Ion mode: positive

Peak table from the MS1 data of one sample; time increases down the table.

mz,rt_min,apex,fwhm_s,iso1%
229.157,2.00,8.0e1,5,-
233.153,2.00,6.2e1,3,-
141.963,2.00,3.3e1,3,-
830.292,2.00,6.1e0,4,-
418.178,2.01,7.1e0,5,-
156.983,2.01,4.1e0,4,-
133.111,2.02,6.7e1,5,-
474.218,2.02,5.7e1,5,-
116.072,2.02,5.1e1,6,-
133.108,2.03,7.9e1,5,-
145.058,2.03,8.1e0,4,-
152.062,2.04,1.3e2,4,-
139.023,2.05,2.2e1,7,-
127.044,2.05,1.3e1,3,-
104.107,2.07,1.2e1,4,-
275.997,2.08,1.1e1,4,-
115.966,2.08,8.1e0,7,-
143.120,2.09,1.9e1,5,-
147.071,2.09,1.1e1,5,-
112.960,2.09,8.8e0,7,-
155.000,2.09,7.9e0,3,-
197.912,2.09,4.1e0,4,-
104.108,2.12,1.3e1,8,-
171.989,2.12,5.1e0,4,-
422.122,2.14,8.1e1,3,-
158.002,2.14,5.1e0,4,-
140.964,2.14,3.0e0,4,-
125.974,2.15,5.1e0,3,-
113.968,2.16,5.1e1,13,-
338.077,2.16,2.0e1,5,-
221.098,2.17,2.8e1,5,-
281.059,2.17,8.1e0,3,-
155.093,2.17,4.1e0,4,-
141.964,2.19,4.8e1,9,-
568.145,2.20,1.1e2,4,-
347.218,2.20,2.2e1,5,-
128.959,2.21,3.2e1,2,-
175.097,2.21,1.8e1,5,-
307.072,2.21,1.5e1,4,-
145.057,2.21,1.4e1,3,-
